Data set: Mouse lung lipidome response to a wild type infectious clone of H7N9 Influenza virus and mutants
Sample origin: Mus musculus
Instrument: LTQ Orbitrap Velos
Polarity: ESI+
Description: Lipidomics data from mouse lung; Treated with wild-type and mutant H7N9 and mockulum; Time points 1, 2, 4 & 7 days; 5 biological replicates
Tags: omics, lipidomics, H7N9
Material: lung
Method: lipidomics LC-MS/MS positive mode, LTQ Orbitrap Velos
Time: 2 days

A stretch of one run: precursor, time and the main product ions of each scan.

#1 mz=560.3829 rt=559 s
123.1238[8.2], 153.1102[6.9], 184.1569[11.3], 230.0431[7.9], 243.1503[6.8], 254.0964[8.1], 269.2711[8.4], 367.2653[11.9], 388.1349[8.8], 403.3711[15.8], 431.3980[10.2], 434.2190[7.8], 435.4474[10.2], 443.1854[21.8], 461.4106[34.2], 462.5408[15.2], 486.5418[8.5], 487.4382[53.4], 488.1332[20.2], 497.5003[18.1], 501.4502[10.4], 504.2393[7.5], 515.3044[22.2], 516.3057[7.8], 520.9191[7.2], 525.2409[9.1], 542.4171[100.0], 543.3721[65.4]

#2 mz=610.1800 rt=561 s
147.0658[3.7], 149.0441[50.1], 167.0546[12.2], 184.0722[3.5], 221.0832[58.4], 225.0412[5.5], 239.0937[27.6], 266.9980[13.2], 268.9763[3.4], 281.0499[34.4], 285.0083[100.0], 299.0602[50.1], 326.9637[3.4], 341.0175[2.5], 344.9750[15.7], 355.0683[98.2], 359.0291[3.0], 400.9830[27.7], 415.0333[5.9], 418.9941[16.0], 425.1106[3.0], 425.3262[7.7]

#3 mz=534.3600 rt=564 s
91.0778[2.5], 95.8814[3.0], 103.1407[3.7], 106.8611[3.5], 127.0234[3.2], 190.9233[3.3], 227.8188[3.2], 268.7063[3.1], 288.9069[9.2], 304.9042[4.0], 307.0085[3.2], 319.0959[5.2], 322.9141[4.7], 328.2442[3.1], 347.9188[9.5], 375.1704[14.9], 376.1732[75.9], 377.1764[100.0], 432.2363[41.4], 433.2386[92.7], 474.8687[33.6], 488.2955[5.8], 489.2998[30.5], 492.8756[11.8], 496.8095[3.4], 534.3568[9.1]

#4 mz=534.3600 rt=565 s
431.2534[2.2], 432.2509[14.1], 433.2338[17.4], 487.4236[4.4], 488.3548[49.5], 489.3008[100.0]

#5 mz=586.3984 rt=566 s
301.8976[3.7], 351.2390[2.6], 358.2376[2.9], 397.4698[2.4], 423.3839[2.6], 431.2248[17.2], 432.1074[2.7], 465.2460[7.5], 475.3488[2.4], 480.3405[4.1], 481.3783[4.8], 487.3344[100.0], 488.2156[7.0], 489.2560[4.2], 490.3449[2.4], 505.3388[7.7], 523.4138[19.4], 524.0795[3.0], 525.5399[2.8], 526.3909[15.0], 527.5116[3.3], 530.3031[3.6], 540.4667[3.7], 541.4663[10.4], 545.2519[7.0], 559.4369[3.6], 568.3756[10.8], 569.5065[24.7]

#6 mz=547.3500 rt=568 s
177.2113[3.0], 313.3671[2.5], 353.2481[2.2], 361.3035[6.0], 362.3646[16.2], 371.3672[2.4], 403.4775[2.6], 405.3879[2.5], 431.3455[2.4], 442.3596[7.3], 449.3633[2.1], 455.2571[2.1], 456.2870[4.3], 484.3997[2.1], 487.3913[21.6], 488.3939[11.4], 489.3669[6.3], 490.3861[4.3], 501.7330[5.8], 502.4227[33.3], 511.5521[4.3], 515.3315[5.5], 529.3907[61.4], 530.5125[100.0], 531.3878[4.8], 538.5081[7.2]

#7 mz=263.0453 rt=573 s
71.0328[2.2], 84.9737[2.8], 109.1440[3.4], 121.1277[4.2], 123.0909[4.1], 135.0707[5.7], 136.0800[4.7], 147.1705[5.6], 149.0753[7.9], 161.1063[4.3], 163.1149[11.1], 165.0522[3.5], 167.1805[3.3], 179.1590[4.6], 183.0737[5.1], 185.1175[10.6], 189.1855[2.8], 195.1268[11.1], 203.1549[7.1], 205.1266[5.7], 217.2324[12.9], 219.1097[3.5], 221.0482[18.4], 222.0014[2.5], 235.1960[8.3], 244.2492[4.0], 245.2148[100.0], 246.0864[32.8]

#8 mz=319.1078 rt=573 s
116.0701[5.0], 187.1431[22.8], 263.0454[100.0], 319.1079[35.7]

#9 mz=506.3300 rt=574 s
353.1866[6.2], 376.1733[10.4], 377.1764[16.8], 405.1564[2.9], 432.2359[7.4], 433.2382[22.2], 461.2188[100.0], 489.3001[12.8]

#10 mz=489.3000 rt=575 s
178.9250[2.3], 207.0957[2.3], 264.0501[3.2], 265.7327[2.4], 319.1086[6.1], 320.1114[18.5], 320.9275[2.3], 321.1138[18.1], 335.6976[2.3], 357.7078[2.3], 358.3250[2.7], 370.7522[2.2], 375.1709[8.5], 376.1732[68.7], 377.1762[100.0], 432.2369[5.4], 433.2392[13.2]

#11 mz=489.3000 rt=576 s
376.1659[7.1], 377.1684[10.7], 431.2776[2.4], 432.2803[27.9], 433.2373[100.0]

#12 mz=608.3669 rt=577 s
184.0889[12.2], 295.2318[12.7], 423.2584[47.2], 451.3372[12.9], 453.2894[32.1], 478.3690[23.6], 484.3407[12.3], 493.1437[13.6], 503.4741[11.4], 507.3656[13.5], 509.4778[11.3], 510.4005[62.1], 526.4557[12.4], 527.3141[20.9], 533.4185[13.5], 545.3096[29.3], 548.8212[20.8], 550.7566[14.6], 551.6476[30.0], 552.4243[86.0], 557.6647[13.9], 562.5285[22.3], 563.5457[54.8], 565.4249[12.6], 579.3063[13.3], 589.7604[15.3], 590.5460[78.4], 591.4725[100.0]

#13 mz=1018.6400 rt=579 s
267.2509[27.9], 275.8641[15.2], 319.1169[13.6], 349.3044[17.2], 493.2828[26.7], 521.6974[48.4], 530.3853[16.2], 531.3668[75.6], 532.3683[85.4], 588.7158[26.6], 648.3143[21.7], 734.2534[17.1], 774.8596[43.0], 866.2711[29.9], 870.4515[69.5], 920.5728[15.8], 933.6465[17.0], 957.9276[25.8], 958.5714[48.8], 960.0516[56.3], 963.2168[30.2], 973.9379[24.3], 974.9128[100.0], 983.8643[23.5], 986.5581[54.4], 990.6099[43.1], 1000.7378[33.7], 1001.6771[97.6]

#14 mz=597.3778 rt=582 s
277.2949[18.7], 284.1000[18.9], 285.2957[22.7], 311.0990[27.8], 405.4133[20.5], 415.3461[43.2], 422.3493[20.4], 456.4146[27.9], 457.0960[38.0], 483.2263[24.5], 490.1539[19.8], 497.3958[18.8], 499.4527[20.3], 500.4478[30.9], 509.4689[21.6], 515.0760[50.9], 516.5806[30.4], 521.5332[38.0], 525.0784[27.0], 531.3851[49.6], 534.4755[45.2], 536.8923[33.4], 539.2395[59.5], 541.3278[100.0], 552.2477[82.7], 561.4766[27.2], 565.4279[36.4], 579.4359[98.6]

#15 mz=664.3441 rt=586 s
185.1792[3.9], 187.1873[2.1], 216.1403[100.0], 216.9982[5.4], 458.2026[47.5], 479.5000[25.9], 532.3788[7.6], 566.5786[4.1], 577.5025[2.5], 583.3564[5.7], 593.3361[21.8], 601.5251[2.8], 604.4380[6.3], 607.5024[3.4], 608.4958[20.3], 619.4075[4.1], 632.3391[6.4], 646.2836[11.0], 647.4393[32.9]

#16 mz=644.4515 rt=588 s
283.0643[9.6], 309.2460[6.6], 411.3732[7.0], 429.3049[5.7], 459.4308[21.4], 463.3054[25.4], 464.3411[39.4], 465.4765[6.6], 487.3560[25.5], 495.3458[5.9], 496.3832[7.0], 539.4729[5.9], 546.6085[11.1], 547.5026[10.9], 549.5442[6.7], 563.2935[12.1], 568.3751[8.4], 581.3960[23.8], 584.4166[7.6], 585.3924[21.2], 591.4639[6.1], 598.6044[7.4], 599.5092[31.3], 600.4830[13.0], 601.2851[6.3], 626.3666[37.6], 627.4694[100.0], 636.2617[9.9]

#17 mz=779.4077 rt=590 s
185.0635[18.0], 187.0358[11.2], 199.1453[3.2], 256.2525[2.0], 331.2398[100.0], 573.2808[9.4], 647.4071[6.2]

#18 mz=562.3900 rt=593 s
237.2332[3.3], 271.2782[5.8], 332.1677[2.8], 387.0288[3.6], 406.1704[3.4], 421.9219[3.7], 431.3028[12.1], 433.2961[4.4], 449.2139[9.5], 457.2911[12.5], 461.1408[4.2], 464.4405[5.6], 468.3324[2.8], 471.0332[4.8], 481.3342[9.8], 487.3230[100.0], 489.4184[6.4], 499.4900[12.1], 502.2271[3.5], 506.3444[5.4], 514.9445[3.0], 517.2331[78.5], 519.3162[2.8], 526.4803[4.7], 534.4276[2.9], 544.2029[21.7], 545.4056[24.6], 553.7413[4.3]

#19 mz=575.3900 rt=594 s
147.1184[7.5], 240.7792[8.3], 283.2169[7.8], 291.2325[11.8], 313.1350[8.8], 330.3045[7.8], 379.3425[8.2], 390.4291[11.3], 404.3065[8.5], 411.3194[9.5], 432.2301[12.0], 433.3020[14.8], 445.4758[7.6], 483.5717[10.2], 487.4949[21.5], 488.3942[40.6], 512.1260[33.4], 515.0572[7.4], 515.8351[7.2], 517.3721[29.3], 519.3657[17.3], 522.1038[9.1], 530.3522[100.0], 531.2905[28.3], 539.1924[14.7], 557.2847[77.2], 558.2780[22.4], 563.8182[7.8]

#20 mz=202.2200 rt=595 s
113.0447[2.9], 139.0035[3.7], 142.1078[100.0], 156.0399[4.6], 160.0260[8.1], 160.9867[45.8], 161.9212[7.0], 170.1328[3.0], 184.1105[34.9], 185.1265[47.4]

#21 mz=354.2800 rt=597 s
103.0565[100.0], 175.0318[68.3], 309.0950[4.2], 336.3248[11.0], 337.2268[37.1]

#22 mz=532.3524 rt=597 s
319.1082[3.9], 375.1703[100.0], 431.2326[79.5], 487.2949[28.1], 532.3514[4.9]

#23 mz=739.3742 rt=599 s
379.3030[16.6], 387.1115[10.9], 391.3795[12.1], 411.3127[15.5], 445.4630[18.7], 526.3977[11.3], 545.7048[20.6], 551.1181[14.2], 552.5428[16.1], 553.4375[45.1], 554.5266[31.1], 557.4783[18.0], 636.2794[13.9], 641.6359[47.1], 651.3257[11.1], 655.6282[12.2], 664.4073[11.9], 667.4207[28.7], 668.2063[13.1], 676.4707[28.2], 679.5022[19.9], 681.3894[30.3], 684.1515[17.7], 693.4220[13.0], 695.2208[17.3], 709.3030[14.3], 721.7983[100.0], 722.6602[16.4]

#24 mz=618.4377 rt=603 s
131.0815[7.5], 132.1246[20.4], 221.1951[3.3], 247.2361[3.3], 257.2068[3.7], 291.2980[4.3], 388.2664[4.5], 412.2681[3.7], 421.3382[4.5], 447.2806[5.6], 485.5835[3.5], 487.4589[12.9], 519.2817[8.9], 520.5219[8.7], 537.3890[8.9], 546.4688[18.6], 551.7795[10.2], 552.4724[4.9], 555.4377[8.6], 559.5704[9.2], 560.4567[54.7], 572.3474[8.4], 573.4354[100.0], 574.4604[6.9], 575.6284[5.9], 583.4327[7.3], 600.5850[34.9], 601.4623[16.4]

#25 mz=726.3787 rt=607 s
253.1238[17.6], 364.3660[43.1], 541.4958[51.1], 565.1035[21.1], 581.7074[20.9], 585.0610[24.0], 628.5466[55.8], 634.2377[41.8], 635.3312[25.7], 641.2170[21.9], 645.4497[30.9], 651.1334[23.8], 655.5358[43.9], 663.4636[40.1], 664.1014[63.6], 665.3367[47.8], 666.3518[54.6], 667.3877[31.5], 668.3152[75.0], 669.0580[21.1], 680.4012[17.1], 685.2633[33.0], 688.2920[45.6], 690.4535[64.8], 691.4487[47.3], 708.5905[64.6], 709.2899[21.7], 724.6655[100.0]

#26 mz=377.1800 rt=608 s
117.0091[2.1], 263.0453[6.6], 264.0484[24.0], 265.0506[26.0], 319.1064[5.3], 320.1109[44.8], 321.1134[100.0], 377.1764[85.4]

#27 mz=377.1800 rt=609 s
264.0548[2.5], 265.0847[2.1], 319.1108[10.5], 320.0891[57.0], 321.1103[100.0], 321.9785[2.1], 359.2816[4.6]

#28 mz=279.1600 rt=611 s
137.0603[2.9], 149.0502[20.2], 166.9896[2.2], 187.2230[2.7], 204.9956[100.0], 219.2148[3.3], 221.1509[2.4], 223.1786[2.1], 235.1070[2.2], 238.0680[2.1], 243.2200[10.1], 251.2071[3.2], 261.1765[26.6]

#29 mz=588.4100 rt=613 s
281.1714[4.7], 329.3015[5.4], 383.6835[9.1], 440.3531[4.9], 467.2072[7.0], 485.3475[4.6], 487.3530[100.0], 488.4301[20.5], 489.3353[16.7], 490.4280[17.2], 507.1887[15.1], 522.2248[30.0], 523.0329[17.3], 525.4175[12.7], 527.5837[10.9], 529.2750[7.1], 530.3620[9.4], 531.3342[31.5], 532.3123[5.5], 543.3654[44.3], 544.3486[6.7], 545.3484[7.7], 546.6634[18.8], 547.3095[13.6], 553.5920[4.9], 570.3535[32.6], 571.3810[14.1], 579.5409[8.3]

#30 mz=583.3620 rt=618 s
195.8333[13.0], 243.1010[11.4], 295.8209[15.3], 339.2580[17.9], 341.2436[11.4], 398.4698[17.0], 429.2598[10.8], 479.8219[12.9], 481.5699[76.9], 482.2102[75.4], 485.4371[17.2], 509.3659[13.6], 520.0925[43.1], 521.5237[14.3], 523.1837[24.0], 525.3651[100.0], 526.4438[16.5], 527.2476[46.9], 532.4053[48.0], 535.0225[11.2], 536.7076[42.9], 537.6116[17.0], 538.3328[47.7], 539.3732[13.8], 540.4441[11.8], 541.2346[19.5], 565.4012[73.2], 566.4346[32.8]

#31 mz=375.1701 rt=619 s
263.0453[49.0], 319.1079[100.0], 375.1703[52.2]

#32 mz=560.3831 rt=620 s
199.2083[10.1], 222.1104[6.7], 274.1930[6.9], 319.7853[21.6], 339.8026[29.5], 346.2197[7.9], 347.3481[18.7], 357.6794[16.3], 361.2646[16.4], 419.3814[19.6], 427.9534[12.4], 445.9212[8.6], 462.4439[24.5], 469.3022[9.7], 479.3920[9.5], 487.4789[90.2], 493.6626[27.9], 497.3522[38.8], 509.8452[48.3], 512.5613[9.5], 513.9373[100.0], 515.2971[8.2], 518.4466[9.1], 528.6461[12.5], 541.6008[10.0], 542.4640[27.5], 543.5270[21.7], 544.9903[21.0]

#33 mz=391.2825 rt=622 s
113.0469[35.8], 148.9745[100.0], 166.9662[20.8], 261.0544[24.3], 279.0947[78.1], 279.8085[2.3], 335.1599[9.9], 346.0553[2.0], 373.2439[8.4]

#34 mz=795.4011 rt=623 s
185.0918[15.6], 187.0703[8.1], 199.1287[4.5], 256.2482[2.6], 331.2378[100.0], 332.0411[5.5], 609.3529[28.3], 663.4203[6.6], 763.4927[3.3], 777.3009[2.1]

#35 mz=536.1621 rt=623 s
147.0648[4.2], 149.0441[57.4], 167.0544[13.2], 184.0711[2.6], 221.0831[13.4], 223.0624[9.2], 225.0415[5.9], 239.0942[5.8], 281.0497[76.7], 299.0603[100.0], 326.9638[6.9], 341.0159[8.8], 344.9745[25.0], 355.0657[2.8], 359.0270[14.2], 377.1768[8.0], 378.1786[8.4], 379.1854[2.2], 415.0344[40.8], 417.8553[2.7], 433.2383[2.4], 434.2426[6.2], 476.8697[2.7]

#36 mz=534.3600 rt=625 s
195.0022[7.4], 228.0055[2.3], 288.9081[3.8], 304.9020[4.3], 317.9125[5.0], 321.0996[2.5], 322.9127[9.8], 328.8657[2.4], 340.2913[3.2], 347.9214[11.1], 375.1732[4.6], 376.1732[36.7], 377.1765[48.6], 415.8562[6.3], 417.1255[2.6], 431.2331[4.6], 431.8479[3.0], 432.2357[44.7], 433.2381[100.0], 433.8571[3.0], 449.2861[2.5], 474.8679[46.0], 475.8685[4.7], 488.2964[11.3], 489.3010[93.0], 492.8791[18.8], 495.8709[2.5], 534.3580[35.7]

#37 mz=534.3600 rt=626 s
432.2718[10.0], 433.2502[20.9], 488.3183[26.5], 489.3174[100.0], 516.2765[2.2]

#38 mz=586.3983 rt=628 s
184.0428[4.3], 201.1580[6.0], 247.0813[3.9], 295.1208[3.8], 325.1626[4.4], 337.2360[3.4], 350.2358[3.2], 367.2728[3.3], 431.3431[6.2], 432.2209[3.3], 435.2786[13.4], 454.3248[4.2], 459.4734[4.0], 465.3158[3.4], 481.2696[6.5], 482.2020[7.2], 483.0176[3.2], 487.2100[48.4], 501.6050[4.2], 505.2599[7.9], 523.3741[21.3], 525.1432[4.4], 526.2572[7.9], 541.4421[12.9], 545.5170[3.7], 551.1827[5.1], 568.3259[21.7], 569.4569[100.0]

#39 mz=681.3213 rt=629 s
116.9675[28.6], 128.0699[16.7], 173.0663[2.7], 173.1271[3.4], 185.1275[5.4], 195.0347[100.0], 209.7870[3.1], 216.1691[38.6], 217.1730[16.9], 274.2669[2.7], 285.7286[2.5], 513.5741[3.5], 580.9587[2.8], 610.7537[2.9], 614.6641[2.5], 656.4763[2.8], 681.3286[2.9]

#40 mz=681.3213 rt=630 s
194.9507[100.0], 198.9964[3.5], 216.1266[20.3], 217.0233[7.9], 317.6932[4.1], 334.9785[4.6], 341.3888[3.1], 395.3401[3.0], 438.1741[7.8], 465.2392[5.4], 472.4540[2.8], 477.2542[3.1], 496.4643[11.6], 591.1885[6.3], 605.6767[3.3], 609.5820[4.0], 610.3658[14.9], 614.4724[7.6], 620.1601[37.2], 621.0513[5.8], 621.9774[5.3], 623.2005[3.0], 635.5043[3.7], 636.2354[5.7], 645.3530[4.1], 649.4491[8.1], 663.4963[31.5], 664.4427[15.0]

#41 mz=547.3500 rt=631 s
233.1757[2.1], 305.1177[3.3], 336.2719[2.2], 341.2375[2.8], 362.2980[15.9], 375.2522[2.3], 404.2583[2.1], 406.2910[2.1], 442.3531[4.3], 449.2429[4.9], 450.3979[2.1], 455.2425[9.4], 456.2756[2.6], 461.1774[3.0], 471.8518[2.1], 475.2855[2.1], 484.3323[2.4], 487.3110[6.0], 488.5043[2.0], 489.2944[2.2], 491.4304[2.4], 502.2250[53.3], 504.3616[2.5], 506.3684[3.7], 529.2745[39.7], 530.3673[100.0], 531.0421[5.1], 538.4879[5.9]

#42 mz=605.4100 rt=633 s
149.1929[2.6], 265.1939[9.6], 293.3120[2.1], 339.1603[2.1], 388.3417[2.1], 457.2956[2.5], 469.3375[2.3], 507.4685[6.4], 531.6378[3.4], 545.1470[3.2], 546.4536[15.7], 547.4087[100.0], 548.4074[2.3], 560.5349[4.8], 587.3654[9.6], 588.3256[5.3], 596.0372[2.5]

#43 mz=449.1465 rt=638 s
147.0258[2.2], 154.9633[2.7], 211.0352[2.3], 242.9576[27.6], 285.1450[6.1], 313.2393[52.5], 337.0932[2.8], 393.0685[100.0], 403.2957[4.4], 404.2374[20.8], 417.1541[8.3], 431.3398[4.8]

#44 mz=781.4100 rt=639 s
183.9922[2.2], 185.1232[32.7], 186.1024[13.5], 187.0847[22.3], 188.1238[11.4], 199.1986[4.1], 256.1856[4.8], 257.2796[5.2], 331.2363[93.8], 332.2264[100.0], 333.2745[49.1], 481.2855[9.2], 520.3380[3.0], 575.4840[3.1], 596.5847[10.2], 648.5795[5.7], 649.5304[16.0], 665.4077[3.7], 675.4727[2.4], 694.5385[4.8], 696.4923[4.1], 721.6993[2.6], 729.0303[2.2], 735.9005[2.3], 745.3772[3.4], 749.4312[11.3], 763.6045[17.8], 764.5858[2.2]

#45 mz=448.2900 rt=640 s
290.1781[2.9], 329.0742[11.0], 385.2852[2.7], 393.0610[11.0], 403.1449[100.0], 404.0214[3.2], 430.2642[3.3], 432.1161[2.3]

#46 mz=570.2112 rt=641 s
189.0560[2.2], 201.1917[2.4], 227.0923[2.4], 233.1895[2.9], 293.2450[10.3], 311.2866[14.0], 323.0070[2.3], 371.3538[6.0], 385.2195[61.8], 386.1789[2.1], 398.2574[3.7], 407.2049[2.9], 423.4424[2.7], 437.4170[2.5], 449.2375[16.9], 465.3261[11.9], 471.3604[2.8], 478.0709[2.8], 489.3974[2.8], 497.3521[3.9], 507.3212[17.4], 510.0966[2.4], 525.3351[17.7], 526.5088[3.0], 535.2681[2.7], 551.5574[3.4], 552.2949[100.0], 553.4709[91.4]

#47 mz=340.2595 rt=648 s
74.0992[79.8], 151.1978[7.0], 181.1117[9.0], 183.1051[5.7], 211.1246[8.8], 233.2200[6.0], 247.2808[6.4], 248.3079[6.1], 252.1464[5.6], 263.0959[10.1], 265.1625[14.0], 266.2520[19.2], 267.2203[5.6], 277.2186[8.4], 280.0097[13.7], 282.0851[7.9], 283.0312[10.9], 284.1380[20.8], 295.1257[84.1], 298.2465[11.4], 302.2466[5.8], 304.2494[23.0], 305.2307[5.8], 316.9451[7.5], 318.1054[5.4], 322.2174[100.0], 323.1870[28.5], 325.0332[7.1]

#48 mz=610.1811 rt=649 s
149.0440[16.0], 167.0541[3.1], 221.0828[29.6], 225.0416[3.2], 239.0933[13.3], 266.9965[3.9], 281.0496[17.0], 285.0080[34.6], 299.0603[20.4], 344.9734[3.7], 355.0676[100.0], 400.9821[10.9], 415.0340[10.1], 418.9933[6.5], 425.3239[7.7], 489.0517[2.0]

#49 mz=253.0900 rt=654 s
95.1131[5.0], 99.0587[4.2], 123.1080[6.1], 133.1759[3.0], 143.0617[3.0], 155.1172[2.1], 165.1320[7.7], 169.0575[6.3], 175.1343[3.3], 177.0299[2.3], 179.2248[2.7], 193.1211[12.3], 195.1231[37.3], 196.1494[4.8], 197.2435[19.8], 209.1485[3.7], 211.0278[46.3], 212.0235[5.1], 217.1958[18.0], 225.2153[3.1], 235.1811[100.0], 235.9409[6.6]

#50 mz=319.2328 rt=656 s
116.0700[21.1], 187.1430[100.0], 263.0452[16.9], 319.2323[13.1]

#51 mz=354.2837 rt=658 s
103.0346[100.0], 175.0275[69.7], 309.2527[5.4], 336.1582[9.5], 337.2108[41.9]
